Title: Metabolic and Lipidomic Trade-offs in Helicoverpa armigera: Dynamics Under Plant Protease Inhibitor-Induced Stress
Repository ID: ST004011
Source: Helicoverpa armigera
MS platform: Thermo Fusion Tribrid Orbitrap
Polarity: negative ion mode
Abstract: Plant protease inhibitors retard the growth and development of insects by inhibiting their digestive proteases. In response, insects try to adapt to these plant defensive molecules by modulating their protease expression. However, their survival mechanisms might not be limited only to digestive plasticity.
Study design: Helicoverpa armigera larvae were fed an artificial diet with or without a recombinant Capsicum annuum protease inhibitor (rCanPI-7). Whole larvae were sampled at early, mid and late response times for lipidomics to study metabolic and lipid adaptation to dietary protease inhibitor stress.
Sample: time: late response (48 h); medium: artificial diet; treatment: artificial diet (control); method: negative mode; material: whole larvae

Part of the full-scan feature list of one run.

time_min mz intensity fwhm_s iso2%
17.26 1011.7588 1.7e4 50 -
17.26 859.3150 1.3e4 81 -
17.26 740.8081 1.3e4 79 -
17.26 528.8531 1.1e4 102 -
17.29 333.9384 5.0e4 136 -
17.29 710.8297 3.5e4 50 -
17.29 1044.7537 2.4e4 108 -
17.29 867.8116 1.4e4 111 -
17.29 723.5363 1.3e4 86 -
17.29 701.1020 1.1e4 102 -
17.29 870.7692 9.8e3 43 -
17.29 376.9110 9.4e3 29 -
17.32 641.8432 2.8e4 74 -
17.32 462.9594 1.6e4 130 -
17.32 445.8951 1.3e4 119 -
17.32 852.3215 1.1e4 11 -
17.32 1108.7251 9.4e3 11 -
17.35 976.7663 4.2e4 113 -
17.35 743.8246 3.3e4 70 -
17.35 1046.7510 2.0e4 111 -
17.35 1180.7290 1.6e4 68 -
17.35 677.8341 1.3e4 95 -
17.35 1012.7581 1.1e4 27 -
17.38 840.7913 7.8e4 113 -
17.38 811.8123 2.8e4 88 -
17.38 875.7840 2.1e4 82 -
17.38 914.7921 2.0e4 74 -
17.38 572.8342 1.9e4 111 -
17.38 660.3674 1.5e4 68 -
17.38 719.3246 1.2e4 13 -
17.38 944.7703 9.6e3 13 -
17.41 812.8109 3.2e4 84 -
17.41 777.8184 3.0e4 75 -
17.41 880.7986 2.9e4 74 -
17.41 877.8403 1.3e4 108 -
17.41 444.8988 1.1e4 39 -
17.41 362.9381 1.1e4 100 -
17.41 710.3324 9.7e3 29 -
17.41 734.7949 9.4e3 18 -
17.41 750.8947 8.9e3 107 -
17.44 717.8450 1.4e4 120 -
17.44 785.8330 1.3e4 99 -
17.47 978.7635 3.1e4 111 -
17.47 607.8492 2.5e4 86 -
17.47 608.8477 2.2e4 81 -
17.47 581.8699 1.8e4 117 -
17.47 825.3214 1.4e4 54 -
17.47 613.3652 1.1e4 27 -
17.47 1051.7680 1.1e4 18 -
17.50 909.7791 2.4e4 93 -
17.50 655.3528 1.2e4 93 -
17.50 711.8266 1.2e4 57 -
17.50 700.9126 1.1e4 111 -
17.50 886.3142 1.0e4 38 -
17.50 843.7919 9.9e3 13 -
17.50 847.3065 9.8e3 38 -
17.53 1016.7735 2.4e4 77 -
17.53 948.7861 2.3e4 68 -
17.53 809.8527 2.1e4 122 -
17.53 1112.7410 2.0e4 88 92
17.53 943.7712 1.7e4 82 -
17.53 723.3403 1.5e4 91 -
17.53 928.3027 9.6e3 16 -
17.56 913.7935 2.5e4 36 -
17.56 879.7996 2.4e4 66 -
17.56 762.3480 1.9e4 47 -
17.56 1045.7535 1.8e4 77 -
17.56 1181.7275 1.6e4 29 -
17.56 866.7933 1.5e4 118 -
17.56 934.7813 1.3e4 104 -
17.56 626.3735 1.3e4 84 -
17.56 995.2890 1.1e4 22 -
17.56 384.9505 1.0e4 23 -
17.59 748.8391 7.1e4 63 18
17.59 647.8601 6.4e4 118 -
17.59 612.8639 4.2e4 88 -
17.59 845.8061 3.8e4 40 -
17.59 744.8232 3.1e4 95 -
17.59 613.8622 3.1e4 68 -
17.59 778.8171 2.9e4 91 -
17.59 1117.7556 1.7e4 36 -
17.59 666.9224 1.7e4 90 -
17.59 813.8098 1.3e4 75 -
17.59 961.2960 1.2e4 54 -
17.59 734.9100 1.1e4 114 -
17.62 715.8469 7.1e4 109 -
17.62 947.7871 2.2e4 74 -
17.62 1049.7682 2.1e4 25 -
17.62 694.3610 1.9e4 58 -
17.62 818.3268 1.7e4 18 -
17.62 1083.7619 1.7e4 65 -
17.62 681.3532 1.6e4 38 -
17.62 689.3465 1.4e4 90 -
17.62 757.3341 1.3e4 81 -
17.62 596.8409 1.3e4 120 -
17.62 1063.2777 1.2e4 63 -
17.62 445.0738 1.2e4 124 -
17.62 1097.2702 1.2e4 36 -
17.65 680.8515 6.3e4 72 -
17.65 816.8268 5.8e4 56 -
